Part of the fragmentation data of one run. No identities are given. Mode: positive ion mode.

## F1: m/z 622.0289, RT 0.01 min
{"moz": [622.0289, 540.0061, 558.0165, 477.9897, 393.9705, 475.9932, 455.9863, 413.9763, 415.9716, 541.0103, 331.9530, 351.9611, 457.9840, 289.9430],
 "rel": [100, 11, 4, 4, 3, 3, 3, 2, 2, 1, 1, 1, 1, 1]}

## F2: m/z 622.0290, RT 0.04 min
{"moz": [622.0290, 540.0055, 477.9893, 558.0163, 475.9930, 393.9722, 455.9870, 413.9770, 415.9720, 331.9530, 541.0102, 351.9592, 457.9844, 289.9416],
 "rel": [100, 12, 5, 4, 3, 2, 2, 2, 2, 1, 1, 1, 1, 1]}

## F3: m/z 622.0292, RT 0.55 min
{"moz": [622.0288, 540.0062, 477.9903, 558.0169, 475.9938, 393.9706, 455.9869, 413.9772, 541.0094, 415.9729, 331.9533, 351.9596, 289.9440, 457.9809],
 "rel": [100, 11, 4, 4, 3, 2, 2, 2, 2, 1, 1, 1, 1, 1]}

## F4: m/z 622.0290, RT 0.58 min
{"moz": [622.0291, 540.0058, 477.9887, 558.0159, 475.9928, 393.9715, 455.9868, 413.9760, 415.9723, 541.0074, 331.9527, 351.9594, 457.9822, 289.9421],
 "rel": [100, 14, 5, 5, 3, 2, 2, 2, 2, 1, 1, 1, 1, 1]}

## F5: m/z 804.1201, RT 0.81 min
{"moz": [183.0994, 644.0141, 184.1024, 622.0296, 181.0833],
 "rel": [100, 16, 13, 7, 5]}

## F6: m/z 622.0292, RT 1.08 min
{"moz": [622.0289, 540.0057, 477.9894, 558.0165, 475.9937, 393.9711, 455.9881, 415.9720, 413.9780, 541.0078, 331.9522, 351.9597, 289.9432, 457.9851],
 "rel": [100, 13, 5, 4, 3, 2, 2, 2, 1, 1, 1, 1, 1, 1]}

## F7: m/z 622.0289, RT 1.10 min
{"moz": [622.0289, 540.0058, 477.9896, 558.0170, 475.9932, 393.9699, 455.9884, 413.9770, 331.9531, 415.9729, 541.0071, 351.9596, 289.9427, 457.9830],
 "rel": [100, 13, 5, 5, 3, 2, 2, 2, 2, 2, 1, 1, 1, 1]}

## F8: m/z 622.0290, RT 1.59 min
{"moz": [622.0290, 540.0061, 477.9896, 558.0168, 475.9930, 455.9871, 393.9697, 415.9723, 413.9764, 331.9542, 541.0078, 351.9596, 457.9822, 353.9559],
 "rel": [100, 13, 5, 4, 3, 2, 2, 2, 2, 1, 1, 1, 1, 1]}

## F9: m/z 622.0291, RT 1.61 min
{"moz": [622.0287, 540.0056, 477.9898, 558.0157, 475.9931, 455.9865, 393.9699, 413.9771, 415.9717, 541.0078, 331.9533, 351.9597, 353.9537, 478.9874],
 "rel": [100, 13, 5, 4, 3, 2, 2, 2, 2, 2, 1, 1, 1, 1]}

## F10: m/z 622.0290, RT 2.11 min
{"moz": [622.0289, 540.0060, 477.9896, 558.0172, 475.9947, 393.9709, 455.9857, 413.9769, 541.0074, 331.9544, 415.9724, 351.9591, 457.9842, 289.9413],
 "rel": [100, 12, 5, 5, 3, 3, 2, 2, 2, 2, 2, 1, 1, 1]}

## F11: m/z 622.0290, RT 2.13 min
{"moz": [622.0289, 540.0060, 477.9886, 558.0159, 475.9916, 393.9693, 455.9868, 413.9773, 415.9707, 331.9524, 541.0084, 351.9610, 289.9435, 559.0183],
 "rel": [100, 12, 5, 4, 3, 3, 2, 2, 2, 1, 1, 1, 1, 1]}

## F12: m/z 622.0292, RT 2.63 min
{"moz": [622.0291, 540.0057, 477.9891, 558.0161, 475.9923, 393.9696, 455.9875, 415.9715, 413.9755, 541.0087, 331.9533, 351.9583, 457.9816, 289.9411],
 "rel": [100, 12, 5, 4, 3, 2, 2, 2, 2, 1, 1, 1, 1, 1]}

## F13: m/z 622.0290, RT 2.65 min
{"moz": [622.0291, 540.0067, 477.9886, 558.0161, 475.9930, 393.9710, 455.9873, 415.9712, 413.9753, 331.9527, 541.0094, 351.9587, 289.9435, 457.9812],
 "rel": [100, 12, 5, 5, 3, 2, 2, 2, 2, 1, 1, 1, 1, 1]}

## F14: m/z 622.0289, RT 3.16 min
{"moz": [622.0290, 540.0061, 477.9891, 558.0172, 475.9931, 393.9707, 455.9872, 413.9766, 415.9704, 541.0078, 331.9544, 289.9427, 351.9599, 457.9824],
 "rel": [100, 13, 5, 4, 3, 2, 2, 2, 2, 1, 1, 1, 1, 1]}

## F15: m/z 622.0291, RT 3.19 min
{"moz": [622.0294, 540.0069, 477.9899, 558.0173, 475.9931, 393.9701, 455.9871, 413.9760, 415.9733, 541.0089, 351.9604, 331.9531, 457.9835, 478.9896],
 "rel": [100, 12, 5, 4, 3, 2, 2, 2, 2, 1, 1, 1, 1, 1]}

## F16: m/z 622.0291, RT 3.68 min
{"moz": [622.0289, 540.0055, 558.0166, 477.9897, 475.9938, 393.9704, 455.9864, 413.9769, 415.9717, 541.0081, 331.9523, 351.9597, 457.9816, 289.9417],
 "rel": [100, 13, 5, 4, 3, 3, 2, 2, 2, 2, 1, 1, 1, 1]}

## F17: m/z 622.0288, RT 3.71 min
{"moz": [622.0290, 540.0059, 558.0162, 477.9886, 475.9925, 393.9691, 455.9872, 413.9757, 415.9718, 541.0090, 331.9529, 351.9607, 289.9432, 457.9816],
 "rel": [100, 12, 5, 5, 3, 3, 2, 2, 2, 1, 1, 1, 1, 1]}

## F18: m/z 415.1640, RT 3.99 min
{"moz": [263.0790, 245.0686, 227.0584, 246.0723, 415.1648, 281.0896, 209.0490, 189.0416, 264.0815, 228.0615, 171.0319, 207.0541, 191.0382, 201.0406],
 "rel": [100, 95, 39, 12, 9, 8, 7, 7, 7, 6, 6, 4, 3, 3]}

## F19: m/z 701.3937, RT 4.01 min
{"moz": [701.3932, 644.0151],
 "rel": [100, 25]}

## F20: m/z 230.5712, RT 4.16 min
{"moz": [215.0230, 197.0116, 105.0331, 179.0010, 149.0589, 160.9904, 184.0037, 202.0145, 165.9946, 216.0279, 163.0272, 106.0357, 198.0161, 145.0154],
 "rel": [100, 83, 76, 58, 41, 22, 14, 13, 9, 8, 7, 6, 6, 5]}

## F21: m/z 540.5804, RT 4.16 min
{"moz": [230.0696, 285.0616, 105.0329, 215.0230, 355.1033, 267.0554, 179.0028, 207.0537, 149.0555, 197.0120, 268.0578, 231.0739, 225.0644, 232.0659],
 "rel": [100, 41, 34, 24, 19, 18, 12, 11, 11, 8, 8, 6, 5, 5]}

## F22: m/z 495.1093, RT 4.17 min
{"moz": [285.0646, 267.0534, 215.0223, 197.0119, 303.0304, 179.0006, 160.9914, 305.0269, 285.0219, 249.0439, 268.0566, 286.0660, 163.0268, 181.0395],
 "rel": [100, 71, 60, 51, 44, 28, 18, 13, 11, 11, 9, 7, 5, 5]}

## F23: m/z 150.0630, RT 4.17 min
{"moz": [105.0341, 77.0382, 106.0367, 95.0483, 81.0325],
 "rel": [100, 10, 9, 7, 5]}

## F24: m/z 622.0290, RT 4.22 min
{"moz": [622.0290, 540.0057, 477.9898, 558.0162, 475.9925, 393.9698, 455.9869, 413.9771, 415.9718, 541.0095, 331.9523, 351.9595, 289.9419, 457.9834],
 "rel": [100, 12, 5, 4, 3, 3, 2, 2, 2, 2, 1, 1, 1, 1]}

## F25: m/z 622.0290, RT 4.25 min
{"moz": [622.0291, 540.0063, 477.9894, 558.0168, 475.9942, 393.9708, 455.9877, 413.9763, 415.9707, 541.0090, 331.9532, 351.9596, 457.9819, 353.9565],
 "rel": [100, 12, 5, 4, 3, 3, 2, 2, 2, 2, 2, 1, 1, 1]}

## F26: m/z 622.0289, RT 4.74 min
{"moz": [622.0287, 540.0062, 477.9898, 558.0166, 475.9933, 393.9702, 455.9872, 415.9724, 413.9773, 541.0072, 331.9536, 351.9583, 353.9549, 289.9433],
 "rel": [100, 13, 5, 4, 3, 3, 2, 2, 2, 1, 1, 1, 1, 1]}

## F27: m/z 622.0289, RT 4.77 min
{"moz": [622.0289, 540.0063, 477.9886, 558.0157, 475.9940, 393.9704, 455.9875, 541.0060, 415.9716, 413.9769, 331.9531, 351.9611, 289.9408, 457.9864],
 "rel": [100, 12, 5, 4, 3, 3, 3, 2, 2, 2, 1, 1, 1, 1]}

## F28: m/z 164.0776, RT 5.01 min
{"moz": [105.0335, 84.9594, 106.0351, 81.0318, 95.0494],
 "rel": [100, 12, 10, 5, 5]}

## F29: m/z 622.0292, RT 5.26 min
{"moz": [622.0290, 540.0063, 477.9888, 558.0151, 475.9926, 393.9697, 455.9871, 415.9726, 413.9757, 541.0076, 351.9603, 331.9562, 289.9416, 457.9840],
 "rel": [100, 12, 5, 5, 3, 3, 2, 2, 2, 2, 1, 1, 1, 1]}

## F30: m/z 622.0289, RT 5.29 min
{"moz": [622.0289, 540.0060, 477.9897, 558.0168, 475.9935, 393.9693, 455.9881, 413.9778, 541.0079, 331.9533, 415.9740, 351.9607, 289.9418, 457.9822],
 "rel": [100, 12, 5, 4, 3, 3, 2, 2, 1, 1, 1, 1, 1, 1]}

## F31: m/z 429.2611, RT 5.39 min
{"moz": [429.2629, 427.2472],
 "rel": [100, 18]}

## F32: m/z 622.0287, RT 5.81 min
{"moz": [622.0287, 540.0059, 477.9890, 558.0158, 475.9933, 393.9695, 455.9865, 413.9763, 415.9727, 541.0091, 331.9528, 351.9601, 289.9427, 353.9552],
 "rel": [100, 12, 5, 5, 3, 3, 2, 2, 2, 2, 1, 1, 1, 1]}

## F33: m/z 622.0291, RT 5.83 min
{"moz": [622.0292, 540.0056, 477.9898, 558.0162, 475.9932, 393.9704, 455.9872, 413.9775, 415.9720, 541.0084, 331.9552, 351.9608, 457.9824, 289.9429],
 "rel": [100, 12, 5, 4, 3, 3, 3, 2, 2, 1, 1, 1, 1, 1]}

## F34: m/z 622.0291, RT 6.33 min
{"moz": [622.0289, 540.0067, 477.9904, 558.0161, 393.9699, 455.9862, 475.9931, 415.9720, 413.9761, 541.0097, 331.9539, 351.9610, 457.9830, 289.9405],
 "rel": [100, 11, 5, 4, 3, 2, 2, 2, 2, 1, 1, 1, 1, 1]}

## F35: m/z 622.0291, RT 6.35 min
{"moz": [622.0290, 540.0054, 477.9902, 558.0167, 475.9937, 393.9697, 455.9880, 415.9727, 413.9778, 541.0087, 331.9547, 351.9602, 289.9438, 457.9836],
 "rel": [100, 12, 5, 5, 3, 3, 2, 2, 2, 2, 1, 1, 1, 1]}

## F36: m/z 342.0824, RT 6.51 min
{"moz": [105.0335, 149.0585, 212.9834, 239.0009, 182.9733, 283.0247, 200.9859, 150.0637, 194.9717, 230.9952, 153.9930, 265.0134, 284.0300, 128.9653],
 "rel": [100, 88, 36, 17, 16, 15, 14, 8, 8, 8, 5, 5, 4, 4]}

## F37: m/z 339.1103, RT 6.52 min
{"moz": [337.1047, 149.0585, 105.0309, 339.1127, 283.0315],
 "rel": [100, 12, 5, 2, 2]}

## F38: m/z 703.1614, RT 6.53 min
{"moz": [407.0567, 409.0551, 408.0565, 389.0460, 410.0612, 149.0625, 391.0395, 390.0476, 267.0539, 337.1058, 285.0616, 425.0642],
 "rel": [100, 28, 17, 15, 7, 7, 5, 5, 5, 5, 3, 3]}

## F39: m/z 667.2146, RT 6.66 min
{"moz": [337.1049, 337.2352, 338.1076, 233.0778, 339.2530, 353.0965, 371.2123, 373.2273, 339.1096, 338.2376, 355.2178, 374.2247, 261.1052, 229.0741],
 "rel": [100, 27, 25, 11, 8, 6, 5, 4, 4, 4, 4, 3, 3, 3]}

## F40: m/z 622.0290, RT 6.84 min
{"moz": [622.0290, 540.0066, 477.9897, 558.0172, 475.9932, 393.9704, 455.9862, 413.9760, 415.9711, 331.9514, 541.0079, 351.9588, 289.9419, 457.9825],
 "rel": [100, 12, 5, 4, 3, 3, 2, 2, 2, 2, 2, 1, 1, 1]}

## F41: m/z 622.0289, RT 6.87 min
{"moz": [622.0293, 540.0055, 477.9888, 558.0168, 475.9940, 393.9698, 455.9861, 415.9725, 413.9767, 541.0082, 331.9530, 351.9568, 289.9439, 457.9827],
 "rel": [100, 12, 5, 4, 3, 2, 2, 2, 2, 1, 1, 1, 1, 1]}

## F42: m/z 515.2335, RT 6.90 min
{"moz": [149.0592, 380.2024, 406.1813, 338.1534, 105.0344, 381.2049, 339.1570, 394.1805, 150.0643, 193.0812, 238.1025, 407.1799, 277.0978, 362.1166],
 "rel": [100, 22, 20, 17, 12, 10, 9, 8, 8, 6, 5, 5, 5, 5]}

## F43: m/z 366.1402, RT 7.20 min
{"moz": [366.1400, 105.0340, 243.0980, 163.0759, 219.0166, 164.0803, 106.0348, 244.1006, 201.0053, 253.0191],
 "rel": [100, 46, 18, 17, 3, 3, 3, 2, 2, 2]}

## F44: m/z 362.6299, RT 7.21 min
{"moz": [105.0334, 163.0754, 215.0224, 197.0120, 179.0005, 164.0779, 106.0365, 243.1000, 160.9889, 233.0335, 359.0780, 216.0313, 319.0470, 341.0708],
 "rel": [100, 60, 30, 24, 13, 10, 8, 6, 5, 2, 2, 2, 2, 2]}

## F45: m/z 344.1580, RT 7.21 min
{"moz": [105.0335, 163.0752, 164.0784, 106.0370],
 "rel": [100, 90, 11, 9]}

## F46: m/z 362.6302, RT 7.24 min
{"moz": [105.0336, 163.0757, 215.0228, 197.0111, 179.0014, 164.0786, 243.1010, 106.0378, 160.9923, 319.0499, 233.0338, 255.0523, 216.0276, 295.0859],
 "rel": [100, 64, 19, 18, 12, 10, 7, 7, 6, 3, 2, 2, 2, 2]}

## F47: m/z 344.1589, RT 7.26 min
{"moz": [105.0335, 163.0753, 164.0786, 106.0368],
 "rel": [100, 98, 13, 8]}

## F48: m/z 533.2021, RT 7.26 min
{"moz": [503.1388, 163.0748, 362.1279, 105.0336, 399.1131, 301.1098, 504.1437, 521.1492, 381.1035, 400.1154, 319.0497, 522.1522, 215.0234, 164.0792],
 "rel": [100, 93, 81, 76, 67, 36, 35, 32, 17, 17, 15, 11, 11, 10]}

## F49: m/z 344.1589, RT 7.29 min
{"moz": [105.0336, 163.0757, 164.0788, 106.0370],
 "rel": [100, 96, 12, 8]}

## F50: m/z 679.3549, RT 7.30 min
{"moz": [365.1372, 337.2060, 366.1413, 679.3522, 337.1030, 355.2125, 319.1994, 661.3450, 367.1414, 335.2180, 338.2086, 399.1159, 677.4447, 417.1247],
 "rel": [100, 39, 29, 15, 13, 9, 6, 6, 5, 4, 3, 3, 3, 3]}

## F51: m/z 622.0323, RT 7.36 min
{"moz": [622.0322, 540.0082, 321.2407, 558.0192, 477.9908, 393.9727, 475.9959, 455.9910, 413.9783, 415.9758, 331.9561, 541.0115, 322.2451, 351.9605],
 "rel": [100, 11, 6, 5, 4, 3, 3, 2, 2, 2, 2, 1, 1, 1]}

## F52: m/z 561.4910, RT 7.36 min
{"moz": [561.4926, 543.4764, 433.4032, 121.0638, 223.1694, 159.1171, 544.4921, 463.3853, 261.1096, 121.1032, 337.2039, 449.3642, 405.3728, 307.2603],
 "rel": [100, 17, 13, 12, 11, 10, 10, 8, 8, 8, 8, 8, 8, 8]}

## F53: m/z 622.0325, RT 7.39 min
{"moz": [622.0320, 540.0082, 477.9921, 558.0190, 475.9964, 393.9727, 321.2411, 455.9896, 413.9787, 415.9753, 541.0104, 331.9531, 351.9612, 478.9936],
 "rel": [100, 12, 5, 4, 3, 2, 2, 2, 2, 2, 1, 1, 1, 1]}

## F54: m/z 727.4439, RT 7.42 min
{"moz": [727.4390, 724.4233, 177.1116, 423.1989, 133.0883, 121.0642, 247.2075, 724.9378, 144.0789, 725.4499, 166.0925, 349.1820, 424.2042, 147.0803],
 "rel": [100, 5, 4, 4, 4, 3, 3, 2, 2, 2, 2, 2, 2, 2]}

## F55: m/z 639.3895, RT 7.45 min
{"moz": [639.3870, 636.3763, 133.0873, 636.8795, 89.0618, 177.1133, 247.2067, 365.1371, 637.3765, 121.0637, 165.0915, 291.2355, 144.0788, 166.0938],
 "rel": [100, 4, 3, 3, 3, 3, 2, 2, 2, 1, 1, 1, 1, 1]}

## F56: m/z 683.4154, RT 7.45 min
{"moz": [683.4134, 680.4059, 133.0859, 680.9072, 177.1144, 380.2381, 89.0595, 147.0800, 121.0643, 247.2042, 366.1413, 451.2343],
 "rel": [100, 6, 5, 4, 3, 3, 3, 2, 2, 2, 2, 2]}

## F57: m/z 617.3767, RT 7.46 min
{"moz": [617.3732, 540.0081, 477.9906, 558.0184, 475.9951, 455.9924, 393.9746, 413.9796, 614.3649, 415.9755, 331.9566, 289.9455, 133.0863, 247.2069],
 "rel": [100, 46, 20, 18, 12, 10, 10, 7, 6, 5, 5, 5, 4, 4]}

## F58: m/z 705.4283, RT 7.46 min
{"moz": [705.4263, 365.1396, 702.4219, 605.5498, 121.0645, 133.0857, 644.0157, 703.4129],
 "rel": [100, 12, 10, 8, 7, 6, 4, 4]}

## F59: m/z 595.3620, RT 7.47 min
{"moz": [595.3594, 592.3543, 592.8555, 121.0632, 177.1134, 247.2098, 297.2437, 593.3488, 89.0586, 133.0849, 165.0895, 102.0678, 144.0822, 353.2036],
 "rel": [100, 6, 4, 3, 3, 2, 2, 2, 2, 2, 2, 2, 1, 1]}

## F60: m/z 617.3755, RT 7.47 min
{"moz": [319.2267, 617.3724, 540.0082, 477.9932, 558.0189, 475.9978, 455.9907, 413.9768, 320.2312, 393.9752, 415.9713, 331.9539, 351.9607, 289.9435],
 "rel": [100, 96, 94, 33, 30, 23, 21, 16, 14, 13, 12, 8, 7, 7]}

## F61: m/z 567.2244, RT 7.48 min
{"moz": [567.2236, 445.1870, 347.1111, 446.1863, 241.2184, 495.2401, 353.2059, 233.0785],
 "rel": [100, 17, 12, 4, 2, 2, 2, 2]}

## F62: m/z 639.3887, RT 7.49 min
{"moz": [639.3875, 341.2096, 341.2720, 319.2259, 353.2038, 637.3542, 371.2174, 636.8832, 342.2112, 602.0333, 636.3787, 121.0627],
 "rel": [100, 23, 11, 8, 6, 6, 5, 5, 4, 4, 4, 4]}

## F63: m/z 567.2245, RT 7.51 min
{"moz": [567.2233, 347.1115, 445.1863, 446.1874, 348.1162, 233.0815, 564.3604],
 "rel": [100, 23, 14, 6, 5, 3, 2]}

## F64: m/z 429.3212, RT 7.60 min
{"moz": [429.3213, 324.3311, 151.0753, 427.2639, 149.1316],
 "rel": [100, 23, 11, 6, 5]}

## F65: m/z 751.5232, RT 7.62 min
{"moz": [751.5216, 749.5042, 451.3209, 455.2779, 323.2545, 749.4382, 453.3081],
 "rel": [100, 11, 6, 6, 4, 3, 2]}

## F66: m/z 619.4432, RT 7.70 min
{"moz": [619.4426, 540.0090, 477.9925, 558.0199, 475.9975, 393.9724, 455.9893, 413.9774, 415.9738, 331.9555, 351.9608, 541.0124, 617.4277, 478.9840],
 "rel": [100, 61, 24, 21, 13, 12, 11, 8, 8, 5, 5, 4, 3, 3]}

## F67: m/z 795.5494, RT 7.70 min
{"moz": [795.5505, 607.5654, 606.5552, 729.9344, 605.5552, 341.3079, 608.5783],
 "rel": [100, 5, 4, 2, 1, 1, 1]}

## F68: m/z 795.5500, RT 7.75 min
{"moz": [795.5495, 606.5571, 607.5665, 605.5596, 793.5141, 608.5665, 729.9415, 340.2955, 731.9344],
 "rel": [100, 5, 4, 1, 1, 1, 1, 1, 1]}

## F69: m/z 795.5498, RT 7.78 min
{"moz": [795.5490, 607.5593, 606.5565, 608.5580, 729.9401],
 "rel": [100, 5, 2, 1, 1]}

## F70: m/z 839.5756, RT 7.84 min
{"moz": [839.5756, 839.7082],
 "rel": [100, 1]}

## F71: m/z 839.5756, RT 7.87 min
{"moz": [839.5759, 838.5465],
 "rel": [100, 1]}

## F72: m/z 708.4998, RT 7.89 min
{"moz": [707.4962, 708.4998],
 "rel": [100, 39]}

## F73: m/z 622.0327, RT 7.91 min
{"moz": [622.0323, 619.4428, 620.4464, 540.0083, 477.9913, 558.0190, 475.9973, 393.9716, 325.2009, 455.9889, 415.9746, 413.9800, 331.9542, 541.0127],
 "rel": [100, 60, 25, 12, 5, 4, 3, 3, 3, 2, 2, 2, 1, 1]}

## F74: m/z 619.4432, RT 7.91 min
{"moz": [619.4431, 540.0078, 558.0192, 477.9924, 475.9959, 455.9906, 393.9722, 413.9790, 415.9735, 457.9880, 331.9563, 541.0123, 351.9630, 353.9577],
 "rel": [100, 16, 6, 6, 4, 3, 3, 2, 2, 1, 1, 1, 1, 1]}

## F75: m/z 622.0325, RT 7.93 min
{"moz": [622.0325, 619.4429, 620.4471, 540.0084, 477.9915, 558.0199, 393.9720, 475.9964, 455.9894, 413.9773, 415.9741, 541.0124, 331.9574, 351.9611],
 "rel": [100, 51, 21, 13, 5, 5, 3, 3, 2, 2, 2, 1, 1, 1]}

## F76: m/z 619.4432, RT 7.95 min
{"moz": [619.4427, 540.0083, 477.9915, 558.0206, 475.9970, 455.9896, 393.9729, 413.9797, 331.9547, 351.9612, 415.9753, 541.0105, 457.9870, 289.9445],
 "rel": [100, 29, 11, 9, 6, 5, 4, 3, 3, 3, 3, 2, 2, 2]}

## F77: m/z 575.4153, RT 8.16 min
{"moz": [397.3486, 575.4161, 398.3520, 303.1855, 415.3585, 285.1736, 399.3560, 379.3386],
 "rel": [100, 49, 22, 6, 4, 3, 2, 2]}

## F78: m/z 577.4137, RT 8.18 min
{"moz": [397.3491, 575.4164, 398.3521, 303.1868, 399.3567, 415.3585, 577.4188, 157.1032, 285.1749, 81.0706, 379.3433, 135.1138, 416.3604],
 "rel": [100, 47, 32, 6, 5, 3, 2, 2, 2, 1, 1, 1, 1]}

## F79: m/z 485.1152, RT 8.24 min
{"moz": [485.1163, 469.3258],
 "rel": [100, 12]}

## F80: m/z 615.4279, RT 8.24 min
{"moz": [615.4252, 395.3723, 613.4285, 347.2576, 613.3491],
 "rel": [100, 6, 2, 2, 2]}

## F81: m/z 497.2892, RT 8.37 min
{"moz": [497.2889, 495.3477, 477.3335, 154.0883],
 "rel": [100, 7, 4, 2]}

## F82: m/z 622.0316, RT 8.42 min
{"moz": [622.0313, 540.0082, 477.9906, 558.0185, 475.9949, 455.9890, 393.9727, 415.9751, 413.9800, 541.0125, 331.9545, 351.9614, 457.9885, 289.9444],
 "rel": [100, 11, 4, 4, 3, 3, 2, 2, 2, 2, 1, 1, 1, 1]}

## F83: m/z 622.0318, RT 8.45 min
{"moz": [622.0321, 540.0084, 558.0198, 477.9912, 393.9725, 455.9894, 475.9954, 413.9779, 415.9742, 541.0104, 331.9547, 351.9630, 289.9431, 353.9561],
 "rel": [100, 12, 5, 5, 3, 2, 2, 2, 2, 1, 1, 1, 1, 1]}

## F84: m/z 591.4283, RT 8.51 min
{"moz": [589.4312, 411.3649, 412.3681, 393.3537, 413.3734, 575.5257, 429.3750, 430.3842, 331.3014, 395.3678, 589.6218],
 "rel": [100, 71, 21, 4, 3, 3, 2, 2, 2, 2, 1]}

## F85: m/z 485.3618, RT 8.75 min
{"moz": [485.3627, 483.3742],
 "rel": [100, 4]}

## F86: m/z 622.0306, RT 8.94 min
{"moz": [622.0305, 540.0071, 477.9906, 558.0197, 393.9716, 475.9948, 455.9897, 415.9733, 541.0113, 413.9772, 331.9526, 351.9604, 457.9843, 287.9501],
 "rel": [100, 12, 4, 4, 3, 3, 2, 2, 2, 1, 1, 1, 1, 1]}

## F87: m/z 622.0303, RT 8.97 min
{"moz": [622.0302, 540.0070, 477.9904, 558.0178, 475.9945, 393.9715, 455.9870, 413.9787, 415.9732, 541.0099, 331.9541, 351.9610, 289.9439, 457.9817],
 "rel": [100, 12, 4, 4, 3, 2, 2, 2, 1, 1, 1, 1, 1, 1]}

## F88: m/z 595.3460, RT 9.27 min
{"moz": [595.3475, 539.2844, 593.3292, 593.4196, 592.4203, 552.3729, 551.3674, 261.1140],
 "rel": [100, 22, 22, 8, 7, 6, 4, 4]}

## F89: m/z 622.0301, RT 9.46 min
{"moz": [622.0298, 540.0063, 477.9899, 558.0175, 475.9940, 393.9712, 455.9875, 413.9775, 415.9734, 331.9526, 541.0098, 351.9614, 289.9441, 457.9854],
 "rel": [100, 12, 5, 5, 3, 3, 2, 2, 2, 1, 1, 1, 1, 1]}

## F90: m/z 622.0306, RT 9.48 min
{"moz": [622.0303, 540.0073, 477.9896, 558.0184, 475.9942, 393.9725, 455.9877, 413.9777, 415.9718, 541.0100, 331.9543, 351.9609, 457.9857, 289.9431],
 "rel": [100, 12, 5, 4, 3, 3, 2, 2, 2, 1, 1, 1, 1, 1]}

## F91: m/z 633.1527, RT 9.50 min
{"moz": [633.1511, 357.0715, 293.1744, 301.0570, 248.1261, 355.0734, 631.4683, 631.4247, 225.0625, 299.0622, 285.0103, 224.0629, 300.0608, 266.1400],
 "rel": [100, 5, 5, 3, 3, 3, 3, 2, 2, 2, 2, 2, 2, 1]}

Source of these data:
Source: Homo sapiens
Mass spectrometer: maXis
Study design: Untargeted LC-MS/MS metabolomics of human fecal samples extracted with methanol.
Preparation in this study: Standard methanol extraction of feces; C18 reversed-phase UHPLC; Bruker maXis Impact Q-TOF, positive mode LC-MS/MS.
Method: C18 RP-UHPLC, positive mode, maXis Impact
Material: feces
Extract: methanol
Title: DDW fecal samples
